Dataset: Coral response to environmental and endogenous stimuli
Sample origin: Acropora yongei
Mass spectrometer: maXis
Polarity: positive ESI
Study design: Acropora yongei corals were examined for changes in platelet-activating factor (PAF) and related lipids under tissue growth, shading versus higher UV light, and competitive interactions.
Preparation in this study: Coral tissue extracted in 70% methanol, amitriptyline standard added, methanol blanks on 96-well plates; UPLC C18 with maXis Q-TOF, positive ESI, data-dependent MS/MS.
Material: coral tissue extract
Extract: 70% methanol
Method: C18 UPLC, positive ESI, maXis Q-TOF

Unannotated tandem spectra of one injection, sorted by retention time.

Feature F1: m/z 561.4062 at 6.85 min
113.097 | 67; 176.986 | 52;
195.003 | 100; 195.106 | 56;
270.048 | 68; 281.111 | 63;
283.150 | 49; 317.930 | 64;
336.866 | 51; 366.319 | 53;
373.240 | 58; 396.661 | 58;
413.237 | 51; 499.309 | 51

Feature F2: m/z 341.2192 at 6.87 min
111.045 | 18; 125.060 | 11;
137.061 | 100; 138.061 | 17;
139.072 | 8; 139.100 | 8;
147.118 | 9; 161.100 | 11;
161.130 | 10; 168.112 | 9;
177.127 | 10; 213.163 | 12;
215.886 | 8; 249.182 | 10

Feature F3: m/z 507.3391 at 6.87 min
95.085 | 57; 106.038 | 74;
131.045 | 64; 255.105 | 60;
293.160 | 60; 295.927 | 100;
348.281 | 69; 376.821 | 60;
395.818 | 61; 415.283 | 58;
419.303 | 59; 423.282 | 67;
475.302 | 64; 504.365 | 72

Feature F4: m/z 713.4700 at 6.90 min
123.076 | 13; 197.116 | 16;
227.087 | 14; 363.213 | 100;
364.217 | 30; 365.201 | 25;
373.235 | 36; 374.235 | 16;
376.300 | 13; 381.152 | 13;
397.229 | 14; 409.439 | 14;
450.289 | 17; 591.272 | 13

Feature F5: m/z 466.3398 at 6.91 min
98.984 | 3; 142.027 | 2;
155.010 | 9; 294.317 | 100;
295.320 | 20; 296.323 | 4;
312.327 | 22; 313.330 | 5;
314.331 | 1; 392.293 | 7;
393.296 | 2; 448.318 | 3;
449.320 | 1

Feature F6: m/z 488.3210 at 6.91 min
120.965 | 6; 145.998 | 12;
158.984 | 5; 176.993 | 70;
195.006 | 9; 294.311 | 6;
365.301 | 17; 366.308 | 6;
427.255 | 12; 445.269 | 100;
446.274 | 19; 447.271 | 6;
461.241 | 7; 471.303 | 6

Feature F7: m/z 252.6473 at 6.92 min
102.925 | 19; 107.084 | 15;
108.089 | 15; 118.920 | 50;
119.932 | 15; 120.932 | 14;
136.932 | 100; 154.943 | 47;
168.959 | 13; 172.955 | 19;
175.957 | 20; 176.967 | 26;
177.164 | 15; 191.121 | 16

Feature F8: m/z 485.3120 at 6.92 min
145.997 | 7; 176.992 | 12;
195.000 | 5; 294.319 | 5;
312.328 | 6; 326.954 | 3;
364.975 | 3; 427.258 | 7;
445.270 | 100; 445.353 | 2;
446.267 | 3; 461.240 | 3;
462.248 | 4; 466.324 | 2

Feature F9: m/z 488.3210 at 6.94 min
120.965 | 7; 145.998 | 7;
176.991 | 49; 192.955 | 5;
195.005 | 17; 346.985 | 4;
365.302 | 12; 366.305 | 5;
427.258 | 12; 445.268 | 100;
446.273 | 27; 447.278 | 5;
461.223 | 4; 479.225 | 4

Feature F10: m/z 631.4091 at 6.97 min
121.099 | 9; 158.963 | 8;
175.117 | 11; 182.983 | 9;
215.138 | 15; 229.944 | 8;
261.138 | 9; 266.108 | 15;
327.193 | 100; 328.194 | 20;
397.244 | 8; 446.269 | 9;
510.282 | 11; 510.327 | 9

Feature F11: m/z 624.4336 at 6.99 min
104.106 | 10; 166.062 | 10;
184.075 | 100; 185.078 | 10;
238.085 | 27; 262.024 | 10;
319.203 | 10; 327.152 | 14;
351.102 | 12; 367.324 | 11;
398.806 | 11; 421.189 | 12;
435.348 | 11; 477.819 | 11

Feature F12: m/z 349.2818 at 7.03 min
107.085 | 5; 109.063 | 7;
121.105 | 6; 123.081 | 11;
124.091 | 3; 137.094 | 5;
147.036 | 4; 165.126 | 5;
171.043 | 3; 179.144 | 100;
180.146 | 17; 193.159 | 6;
233.150 | 3; 293.213 | 9

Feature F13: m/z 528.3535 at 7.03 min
106.064 | 100; 107.967 | 18;
124.074 | 86; 124.998 | 17;
149.126 | 18; 181.027 | 41;
186.040 | 27; 204.043 | 56;
205.051 | 16; 260.069 | 59;
399.119 | 22; 445.819 | 17;
473.292 | 21; 525.846 | 20

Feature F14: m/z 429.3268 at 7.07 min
117.074 | 14; 158.965 | 15;
210.143 | 13; 221.115 | 12;
232.119 | 15; 255.050 | 12;
261.022 | 14; 311.293 | 14;
312.242 | 15; 316.122 | 12;
326.165 | 13; 353.218 | 13;
405.236 | 12; 429.321 | 100

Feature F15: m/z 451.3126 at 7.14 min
111.007 | 15; 205.119 | 19;
216.111 | 22; 229.119 | 19;
332.198 | 40; 333.206 | 21;
357.205 | 17; 385.168 | 16;
400.253 | 18; 401.266 | 32;
415.283 | 64; 433.291 | 100;
434.295 | 45; 449.275 | 18

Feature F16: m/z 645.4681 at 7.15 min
104.105 | 100; 132.101 | 74;
153.055 | 55; 235.155 | 50;
293.207 | 40; 301.146 | 43;
307.168 | 48; 341.248 | 37;
353.200 | 43; 355.221 | 47;
360.951 | 43; 420.224 | 46;
450.821 | 40; 453.304 | 48

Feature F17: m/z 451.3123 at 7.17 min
147.042 | 43; 189.164 | 16;
205.116 | 18; 216.117 | 17;
229.118 | 20; 255.128 | 18;
332.193 | 34; 333.206 | 17;
334.212 | 27; 401.277 | 21;
415.280 | 58; 433.292 | 100;
434.292 | 42; 435.297 | 22

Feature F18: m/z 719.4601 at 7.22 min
121.024 | 20; 164.078 | 17;
184.071 | 16; 184.090 | 13;
213.122 | 19; 245.114 | 77;
246.111 | 14; 337.205 | 18;
353.210 | 17; 369.239 | 13;
371.180 | 79; 371.217 | 100;
372.184 | 27; 372.222 | 20

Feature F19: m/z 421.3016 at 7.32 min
95.083 | 16; 165.050 | 20;
172.015 | 16; 185.135 | 14;
197.121 | 15; 200.928 | 17;
204.108 | 17; 332.200 | 22;
357.323 | 15; 360.256 | 19;
367.198 | 15; 403.279 | 100;
404.285 | 16; 406.814 | 15

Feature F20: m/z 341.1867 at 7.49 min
111.982 | 55; 119.083 | 61;
129.069 | 56; 131.084 | 59;
133.098 | 54; 165.026 | 54;
166.028 | 57; 171.037 | 63;
183.030 | 77; 191.071 | 60;
205.057 | 100; 211.066 | 66;
223.062 | 70; 251.099 | 61

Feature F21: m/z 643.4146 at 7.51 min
144.061 | 17; 150.117 | 19;
166.061 | 15; 209.146 | 16;
256.895 | 16; 335.210 | 17;
336.201 | 18; 341.178 | 100;
342.182 | 43; 343.176 | 25;
347.279 | 16; 352.723 | 15;
359.193 | 25; 619.038 | 16

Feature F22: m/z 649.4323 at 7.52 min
203.120 | 25; 285.167 | 18;
287.160 | 22; 288.095 | 21;
303.232 | 17; 312.880 | 33;
345.164 | 17; 347.197 | 100;
348.206 | 33; 399.234 | 18;
557.280 | 17; 575.315 | 61;
593.318 | 18; 635.335 | 25

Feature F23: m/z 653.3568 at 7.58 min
175.116 | 55; 184.069 | 84;
226.957 | 54; 300.159 | 64;
461.091 | 54; 513.309 | 63;
531.322 | 60; 557.307 | 68;
575.312 | 100; 593.321 | 98;
595.341 | 69; 609.359 | 68;
635.338 | 76; 636.315 | 69

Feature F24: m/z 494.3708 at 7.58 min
115.076 | 14; 123.086 | 14;
142.033 | 17; 155.006 | 15;
221.121 | 19; 236.086 | 19;
322.344 | 100; 323.350 | 40;
324.353 | 15; 340.360 | 49;
371.910 | 14; 415.091 | 18;
420.330 | 17; 491.256 | 15

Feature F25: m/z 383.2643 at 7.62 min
109.100 | 52; 123.106 | 57;
124.082 | 52; 134.100 | 93;
143.085 | 100; 148.112 | 63;
149.135 | 62; 161.131 | 53;
174.134 | 74; 213.134 | 53;
274.144 | 57; 309.159 | 54;
331.195 | 58; 352.268 | 72

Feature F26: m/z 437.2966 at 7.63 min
174.036 | 10; 177.095 | 12;
193.123 | 10; 197.082 | 10;
203.103 | 10; 221.115 | 10;
249.057 | 11; 299.194 | 10;
332.192 | 12; 349.195 | 33;
350.198 | 12; 376.156 | 10;
403.281 | 100; 404.276 | 14

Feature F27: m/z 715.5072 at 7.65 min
165.923 | 12; 183.064 | 13;
267.269 | 15; 323.218 | 13;
355.224 | 100; 356.229 | 89;
379.226 | 31; 379.353 | 20;
380.227 | 33; 380.336 | 22;
383.260 | 33; 384.257 | 30;
385.275 | 12; 558.799 | 12

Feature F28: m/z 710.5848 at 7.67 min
226.950 | 7; 235.124 | 8;
288.921 | 12; 302.781 | 8;
329.166 | 8; 347.267 | 7;
355.222 | 100; 355.273 | 9;
356.225 | 16; 358.233 | 7;
378.336 | 54; 379.241 | 37;
379.337 | 23; 381.140 | 9

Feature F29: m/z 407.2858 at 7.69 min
121.065 | 44; 127.115 | 35;
128.064 | 35; 132.102 | 42;
149.022 | 52; 169.013 | 36;
189.158 | 34; 192.073 | 43;
282.206 | 37; 295.148 | 100;
305.067 | 38; 319.258 | 42;
351.174 | 49; 405.256 | 37

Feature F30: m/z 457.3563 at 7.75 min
125.008 | 27; 158.101 | 32;
161.030 | 17; 191.071 | 22;
213.044 | 19; 265.109 | 15;
277.221 | 22; 296.194 | 18;
298.177 | 17; 313.209 | 18;
331.220 | 17; 372.906 | 21;
455.252 | 18; 457.350 | 100

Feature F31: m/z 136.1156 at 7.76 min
94.071 | 6; 95.066 | 9;
103.051 | 7; 104.063 | 8;
105.057 | 9; 106.065 | 12;
117.053 | 7; 118.065 | 8;
119.064 | 8; 120.081 | 40;
121.089 | 100; 122.092 | 10;
134.099 | 9; 136.113 | 49

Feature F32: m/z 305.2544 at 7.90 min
91.054 | 28; 93.070 | 27;
105.069 | 57; 106.071 | 37;
107.084 | 23; 109.100 | 24;
117.067 | 39; 119.085 | 42;
121.067 | 28; 121.100 | 100;
133.101 | 29; 135.116 | 43;
147.119 | 34; 161.133 | 48

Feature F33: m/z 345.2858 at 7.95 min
91.055 | 60; 95.086 | 29;
105.069 | 38; 117.072 | 32;
119.086 | 42; 121.103 | 31;
131.086 | 75; 133.099 | 100;
143.085 | 33; 145.100 | 61;
147.117 | 29; 159.114 | 70;
161.134 | 42; 185.132 | 34

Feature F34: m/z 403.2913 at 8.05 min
147.060 | 7; 178.129 | 6;
179.142 | 6; 179.188 | 7;
273.148 | 23; 315.147 | 8;
360.283 | 9; 363.289 | 21;
372.279 | 7; 385.203 | 6;
385.272 | 100; 386.276 | 41;
387.271 | 11; 401.309 | 6

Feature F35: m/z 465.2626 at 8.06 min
129.984 | 16; 158.958 | 18;
194.923 | 15; 200.947 | 16;
244.060 | 16; 278.900 | 20;
306.700 | 21; 349.224 | 16;
403.276 | 16; 417.222 | 16;
419.327 | 18; 447.241 | 100;
448.245 | 16; 453.215 | 20

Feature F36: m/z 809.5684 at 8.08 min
123.078 | 14; 184.073 | 18;
226.952 | 15; 403.278 | 67;
404.287 | 22; 427.245 | 90;
428.254 | 20; 429.261 | 100;
430.266 | 51; 667.320 | 16;
749.494 | 14; 761.254 | 14;
806.571 | 19; 806.646 | 13

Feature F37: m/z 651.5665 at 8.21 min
123.040 | 13; 139.070 | 10;
158.961 | 26; 243.944 | 13;
321.239 | 10; 325.135 | 14;
335.251 | 13; 336.254 | 12;
337.271 | 100; 338.272 | 28;
362.219 | 12; 362.924 | 12;
519.263 | 10; 636.339 | 11

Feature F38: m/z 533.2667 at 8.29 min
165.123 | 11; 173.018 | 13;
175.947 | 14; 209.073 | 13;
273.225 | 18; 310.079 | 13;
361.055 | 14; 361.165 | 17;
435.225 | 14; 444.864 | 16;
500.193 | 12; 515.241 | 100;
516.246 | 29; 531.367 | 31

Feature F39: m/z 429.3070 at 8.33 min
131.972 | 13; 137.061 | 13;
168.933 | 14; 233.151 | 15;
315.196 | 14; 341.178 | 13;
345.167 | 16; 349.219 | 13;
383.186 | 13; 411.287 | 100;
412.284 | 29; 413.301 | 15;
414.990 | 13; 427.307 | 17

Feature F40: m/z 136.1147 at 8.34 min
91.053 | 8; 104.043 | 6;
105.060 | 10; 106.068 | 15;
106.904 | 6; 108.080 | 10;
115.052 | 8; 118.065 | 12;
119.072 | 6; 120.080 | 37;
121.089 | 100; 125.079 | 9;
134.094 | 8; 136.112 | 37

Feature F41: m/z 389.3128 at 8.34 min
123.079 | 36; 133.098 | 9;
135.080 | 10; 145.049 | 7;
145.103 | 13; 150.097 | 8;
173.127 | 13; 175.107 | 7;
177.126 | 20; 179.143 | 100;
180.146 | 14; 193.158 | 7;
294.162 | 7; 333.241 | 11

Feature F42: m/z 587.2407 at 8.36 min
107.094 | 46; 132.982 | 39;
201.097 | 36; 222.118 | 34;
248.126 | 49; 367.839 | 36;
483.220 | 74; 497.279 | 36;
511.216 | 36; 527.187 | 63;
527.218 | 100; 528.208 | 53;
538.212 | 36; 543.237 | 55

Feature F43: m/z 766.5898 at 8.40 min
184.074 | 100; 185.076 | 11;
324.899 | 4; 334.900 | 5;
377.250 | 4; 380.916 | 4;
403.765 | 5; 409.173 | 5;
411.334 | 5; 464.355 | 4;
473.136 | 4; 541.848 | 4;
707.490 | 5; 766.580 | 11

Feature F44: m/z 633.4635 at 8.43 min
131.083 | 49; 133.101 | 52;
135.116 | 37; 147.114 | 38;
155.072 | 34; 159.117 | 39;
161.132 | 56; 173.130 | 44;
199.148 | 35; 257.192 | 53;
267.210 | 57; 283.216 | 43;
285.224 | 86; 331.230 | 100

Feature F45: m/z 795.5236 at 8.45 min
133.097 | 11; 159.118 | 15;
171.118 | 9; 173.095 | 16;
173.131 | 15; 184.072 | 100;
188.122 | 9; 239.183 | 10;
286.223 | 9; 331.223 | 16;
332.226 | 14; 359.264 | 17;
383.225 | 11; 493.277 | 18

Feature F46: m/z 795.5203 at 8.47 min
95.081 | 12; 109.076 | 12;
125.101 | 13; 127.052 | 12;
135.087 | 12; 149.135 | 11;
181.082 | 12; 184.074 | 100;
213.162 | 11; 229.207 | 12;
337.106 | 14; 493.300 | 11;
633.451 | 21; 780.555 | 15

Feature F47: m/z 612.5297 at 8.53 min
147.082 | 31; 165.121 | 28;
168.186 | 35; 179.105 | 32;
195.172 | 64; 217.054 | 28;
221.133 | 34; 239.238 | 84;
251.131 | 41; 284.934 | 29;
297.205 | 100; 298.210 | 40;
347.252 | 27; 374.232 | 28

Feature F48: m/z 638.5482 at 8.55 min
135.117 | 48; 158.961 | 44;
178.166 | 44; 200.947 | 49;
226.950 | 49; 278.185 | 43;
297.210 | 100; 313.118 | 53;
323.274 | 46; 333.246 | 47;
337.289 | 51; 361.290 | 47;
382.298 | 48; 636.478 | 58

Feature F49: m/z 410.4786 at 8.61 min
109.099 | 9; 122.066 | 7;
130.010 | 9; 171.001 | 8;
177.095 | 10; 184.080 | 7;
185.208 | 8; 186.222 | 8;
187.228 | 9; 242.290 | 8;
321.207 | 7; 335.213 | 7;
408.211 | 7; 410.474 | 100

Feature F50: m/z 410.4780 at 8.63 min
127.109 | 69; 133.021 | 91;
138.990 | 78; 147.118 | 86;
161.136 | 84; 178.026 | 75;
184.075 | 86; 192.878 | 69;
199.144 | 94; 214.118 | 77;
232.035 | 100; 242.283 | 75;
266.190 | 61; 272.316 | 81

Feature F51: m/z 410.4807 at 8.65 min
138.990 | 100; 186.212 | 63;
197.085 | 58; 212.237 | 72;
242.292 | 63; 269.012 | 60;
270.319 | 79; 321.243 | 69;
335.174 | 69; 344.825 | 55;
358.238 | 72; 371.198 | 70;
389.214 | 57; 391.243 | 63

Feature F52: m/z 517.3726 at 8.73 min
158.963 | 60; 207.213 | 49;
226.949 | 63; 299.084 | 61;
327.918 | 49; 341.039 | 56;
341.171 | 56; 366.751 | 100;
385.828 | 53; 399.194 | 59;
460.340 | 53; 485.351 | 51;
501.134 | 57; 515.284 | 61

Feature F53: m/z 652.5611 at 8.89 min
103.038 | 15; 110.070 | 15;
144.930 | 13; 165.161 | 14;
166.169 | 14; 219.137 | 15;
243.939 | 14; 309.206 | 14;
323.236 | 13; 325.160 | 14;
345.867 | 13; 368.335 | 13;
650.524 | 13; 652.553 | 100

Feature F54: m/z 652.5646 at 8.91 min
109.095 | 64; 121.066 | 57;
144.107 | 66; 165.167 | 60;
207.179 | 62; 226.955 | 71;
243.938 | 100; 253.100 | 71;
268.268 | 62; 298.909 | 71;
325.164 | 61; 368.292 | 90;
402.941 | 62; 535.362 | 71

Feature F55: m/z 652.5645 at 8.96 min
95.081 | 61; 107.013 | 77;
113.135 | 76; 140.961 | 73;
144.107 | 68; 151.121 | 63;
175.960 | 66; 208.172 | 70;
216.919 | 65; 239.096 | 66;
243.946 | 62; 311.937 | 70;
368.273 | 100; 453.173 | 65

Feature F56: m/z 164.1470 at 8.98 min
91.055 | 21; 105.060 | 16;
115.052 | 18; 120.077 | 35;
121.093 | 17; 122.093 | 21;
133.071 | 16; 134.096 | 70;
135.105 | 100; 136.112 | 30;
137.108 | 16; 146.094 | 18;
148.085 | 26; 148.107 | 20

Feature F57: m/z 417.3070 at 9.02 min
150.131 | 6; 151.130 | 9;
179.145 | 8; 199.168 | 7;
199.936 | 7; 279.119 | 7;
331.267 | 7; 347.226 | 7;
359.152 | 8; 363.283 | 23;
364.283 | 9; 385.271 | 100;
386.275 | 21; 387.284 | 8

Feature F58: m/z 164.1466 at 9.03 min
107.069 | 13; 107.083 | 12;
119.074 | 11; 120.080 | 40;
125.088 | 16; 134.094 | 100;
135.103 | 91; 136.108 | 13;
146.094 | 12; 147.098 | 13;
148.113 | 40; 149.120 | 25;
150.122 | 12; 164.146 | 26

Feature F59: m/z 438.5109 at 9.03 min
123.079 | 65; 141.171 | 45;
163.071 | 49; 167.142 | 34;
186.222 | 67; 214.265 | 54;
242.284 | 100; 266.279 | 39;
270.310 | 38; 290.192 | 34;
363.292 | 46; 369.224 | 35;
401.251 | 41; 405.172 | 46

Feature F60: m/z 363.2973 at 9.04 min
109.064 | 19; 119.084 | 15;
123.080 | 100; 124.082 | 17;
135.079 | 10; 137.096 | 28;
149.096 | 10; 179.143 | 93;
180.147 | 21; 201.170 | 10;
275.199 | 14; 307.227 | 24;
308.229 | 10; 331.259 | 11

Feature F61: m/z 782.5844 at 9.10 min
125.000 | 4; 184.074 | 100;
185.076 | 10; 243.936 | 6;
294.952 | 5; 354.901 | 4;
387.249 | 4; 391.376 | 6;
557.797 | 4; 608.291 | 4;
764.561 | 14; 765.563 | 17;
766.580 | 6; 782.576 | 6

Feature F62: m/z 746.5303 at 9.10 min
184.072 | 9; 200.952 | 21;
226.951 | 18; 227.956 | 10;
284.915 | 9; 336.920 | 12;
349.251 | 10; 353.171 | 10;
418.293 | 10; 524.829 | 10;
526.124 | 11; 645.458 | 10;
681.841 | 9; 746.521 | 100

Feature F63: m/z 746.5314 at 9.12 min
139.148 | 25; 158.963 | 23;
200.952 | 100; 226.952 | 24;
243.940 | 31; 268.963 | 25;
305.138 | 29; 311.934 | 34;
336.927 | 32; 338.970 | 29;
404.917 | 29; 438.513 | 30;
457.842 | 27; 614.487 | 27

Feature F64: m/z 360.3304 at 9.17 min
105.070 | 90; 106.966 | 88;
158.965 | 55; 179.140 | 100;
221.190 | 98; 226.957 | 73;
228.044 | 85; 230.058 | 75;
232.883 | 50; 309.155 | 63

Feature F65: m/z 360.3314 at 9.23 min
158.965 | 74; 179.145 | 100;
230.056 | 91; 240.057 | 40;
258.159 | 72; 295.088 | 95;
345.234 | 100; 358.351 | 79

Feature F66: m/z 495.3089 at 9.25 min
158.966 | 100; 191.099 | 48;
226.955 | 91; 230.935 | 44;
249.145 | 47; 294.938 | 47;
295.940 | 46; 316.151 | 50;
322.335 | 46; 333.165 | 54;
337.206 | 56; 338.219 | 48;
438.487 | 44; 477.326 | 44

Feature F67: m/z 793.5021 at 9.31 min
129.073 | 32; 184.071 | 100;
185.076 | 30; 218.929 | 35;
389.274 | 28; 390.327 | 28;
466.842 | 28; 540.886 | 29;
577.413 | 28; 728.480 | 32;
732.525 | 28; 737.485 | 29;
789.553 | 28; 790.566 | 41

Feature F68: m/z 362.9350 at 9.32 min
122.977 | 19; 140.044 | 22;
151.114 | 22; 158.964 | 100;
179.138 | 26; 179.178 | 20;
180.149 | 24; 207.140 | 15;
226.951 | 67; 227.000 | 26;
227.955 | 16; 301.144 | 20;
318.198 | 15; 361.248 | 25

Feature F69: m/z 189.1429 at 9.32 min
106.907 | 8; 108.902 | 8;
131.048 | 6; 132.084 | 10;
134.097 | 100; 135.103 | 13;
145.091 | 6; 148.113 | 24;
149.120 | 54; 150.123 | 15;
158.096 | 17; 160.100 | 10;
161.114 | 9; 174.118 | 19

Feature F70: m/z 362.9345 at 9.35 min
126.976 | 26; 149.022 | 24;
158.964 | 100; 159.967 | 25;
195.103 | 32; 226.950 | 51;
243.027 | 32; 263.130 | 22;
275.168 | 26; 305.124 | 22;
305.170 | 22; 360.370 | 19;
361.239 | 25; 361.296 | 20

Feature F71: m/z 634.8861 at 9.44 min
119.003 | 13; 158.962 | 23;
159.974 | 14; 226.953 | 100;
264.132 | 13; 268.967 | 13;
292.949 | 13; 295.195 | 16;
354.043 | 15; 369.877 | 16;
393.300 | 15; 423.368 | 16;
432.872 | 15; 461.084 | 15

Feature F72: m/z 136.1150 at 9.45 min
52.041 | 4; 91.054 | 4;
94.063 | 3; 105.056 | 3;
106.064 | 15; 107.091 | 4;
118.066 | 6; 119.070 | 3;
120.081 | 70; 121.088 | 100;
122.089 | 8; 132.078 | 3;
134.097 | 25; 134.120 | 3

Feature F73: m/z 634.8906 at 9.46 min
158.966 | 17; 167.104 | 23;
226.953 | 100; 249.154 | 15;
263.119 | 19; 265.102 | 23;
287.156 | 16; 294.940 | 16;
295.929 | 16; 319.215 | 18;
344.816 | 20; 361.151 | 16;
370.829 | 20; 370.882 | 16

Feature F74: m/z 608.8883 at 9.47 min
158.962 | 29; 200.952 | 100;
201.947 | 16; 238.103 | 15;
267.086 | 17; 269.135 | 15;
336.935 | 16; 379.917 | 21;
382.909 | 17; 393.315 | 16;
406.166 | 23; 462.113 | 18;
472.905 | 18; 526.141 | 16

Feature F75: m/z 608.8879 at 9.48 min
197.974 | 9; 200.953 | 100;
226.948 | 16; 249.148 | 10;
289.139 | 10; 298.303 | 11;
320.860 | 10; 393.303 | 9;
446.919 | 9; 537.435 | 13;
577.329 | 11; 606.636 | 10;
607.312 | 10; 607.380 | 9

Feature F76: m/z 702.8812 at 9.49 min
158.962 | 35; 159.118 | 14;
175.135 | 14; 226.952 | 100;
227.960 | 14; 294.933 | 28;
311.139 | 17; 362.924 | 17;
375.164 | 13; 382.827 | 16;
430.910 | 28; 640.607 | 16;
655.736 | 14; 699.532 | 13

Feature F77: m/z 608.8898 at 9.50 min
165.012 | 17; 200.953 | 100;
250.177 | 15; 268.976 | 32;
277.214 | 16; 285.230 | 19;
326.345 | 15; 333.201 | 18;
336.930 | 15; 362.939 | 15;
388.860 | 15; 393.302 | 15;
429.153 | 14; 525.296 | 16

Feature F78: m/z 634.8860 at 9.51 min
191.115 | 17; 193.198 | 15;
206.124 | 19; 216.923 | 14;
226.950 | 100; 250.177 | 14;
266.248 | 17; 280.138 | 17;
293.180 | 15; 296.121 | 14;
393.303 | 18; 455.812 | 13;
483.201 | 13; 605.432 | 14

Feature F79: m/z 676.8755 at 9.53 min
146.872 | 21; 181.085 | 20;
200.953 | 100; 207.165 | 19;
249.071 | 16; 249.111 | 16;
253.880 | 16; 270.983 | 24;
307.092 | 16; 336.928 | 29;
351.207 | 16; 394.308 | 18;
485.317 | 22; 673.454 | 16

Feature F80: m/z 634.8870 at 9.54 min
109.101 | 16; 158.966 | 30;
159.966 | 13; 197.119 | 17;
209.118 | 15; 226.952 | 100;
227.945 | 15; 265.972 | 18;
294.942 | 31; 455.346 | 14;
563.339 | 20; 573.526 | 16;
588.812 | 17; 632.406 | 25

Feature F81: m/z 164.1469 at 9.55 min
93.058 | 8; 106.903 | 9;
120.079 | 21; 121.087 | 23;
130.070 | 11; 134.098 | 100;
135.103 | 87; 136.108 | 35;
146.097 | 11; 147.087 | 8;
148.108 | 22; 149.119 | 22;
150.124 | 20; 164.144 | 37

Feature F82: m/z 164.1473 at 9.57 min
103.054 | 9; 108.080 | 15;
118.067 | 7; 120.081 | 23;
121.083 | 9; 134.096 | 69;
135.103 | 100; 135.822 | 8;
136.108 | 18; 137.112 | 13;
144.085 | 8; 148.113 | 37;
149.120 | 30; 150.125 | 7

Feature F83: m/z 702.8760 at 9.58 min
123.080 | 10; 139.011 | 11;
226.950 | 100; 295.139 | 11;
295.861 | 11; 295.939 | 11;
362.926 | 25; 393.295 | 11;
429.222 | 11; 430.924 | 14;
525.826 | 13; 557.081 | 11;
560.846 | 11; 575.398 | 11

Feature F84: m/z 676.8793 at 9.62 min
200.951 | 100; 216.924 | 13;
226.946 | 41; 270.975 | 27;
284.819 | 19; 323.192 | 14;
336.921 | 37; 337.943 | 15;
352.795 | 14; 362.922 | 13;
380.288 | 18; 393.294 | 20;
641.512 | 14; 655.831 | 15

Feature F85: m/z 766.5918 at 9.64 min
158.962 | 24; 184.076 | 100;
185.075 | 40; 226.950 | 35;
243.946 | 15; 293.177 | 15;
297.003 | 18; 300.129 | 14;
318.190 | 14; 350.174 | 15;
393.286 | 26; 394.813 | 14;
430.903 | 14; 473.829 | 14

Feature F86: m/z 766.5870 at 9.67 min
158.961 | 11; 184.075 | 100;
185.075 | 19; 200.953 | 9;
216.932 | 9; 226.952 | 46;
245.116 | 10; 281.990 | 10;
387.066 | 9; 393.301 | 10;
498.881 | 10; 522.589 | 10;
535.253 | 10; 705.470 | 10

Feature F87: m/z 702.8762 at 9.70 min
123.038 | 14; 125.128 | 16;
158.963 | 26; 226.953 | 100;
227.957 | 16; 294.941 | 37;
317.207 | 15; 352.897 | 17;
362.929 | 19; 370.891 | 14;
481.238 | 18; 624.844 | 15;
664.948 | 15; 699.613 | 15

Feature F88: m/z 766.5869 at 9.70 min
158.963 | 10; 184.075 | 100;
226.950 | 24; 249.111 | 8;
268.963 | 8; 320.163 | 9;
347.241 | 9; 362.922 | 14;
363.291 | 8; 393.289 | 14;
424.986 | 8; 441.305 | 8;
615.196 | 8; 692.839 | 8

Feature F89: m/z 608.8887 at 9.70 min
197.977 | 14; 200.952 | 100;
201.957 | 16; 226.948 | 21;
236.157 | 14; 242.837 | 13;
242.936 | 18; 270.983 | 19;
282.284 | 13; 336.923 | 19;
363.929 | 14; 386.196 | 16;
397.185 | 14; 606.435 | 22

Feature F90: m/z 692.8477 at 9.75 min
200.950 | 75; 201.957 | 20;
216.922 | 20; 226.951 | 100;
282.880 | 21; 294.931 | 30;
294.956 | 21; 310.919 | 19;
335.137 | 22; 380.950 | 24;
418.965 | 21; 472.892 | 22;
476.826 | 20; 608.859 | 18

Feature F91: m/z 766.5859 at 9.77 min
184.072 | 100; 186.082 | 14;
226.950 | 39; 293.215 | 11;
349.263 | 12; 362.918 | 20;
375.208 | 12; 393.295 | 16;
411.306 | 12; 498.802 | 12;
694.106 | 12; 708.467 | 12;
763.556 | 10; 764.547 | 15
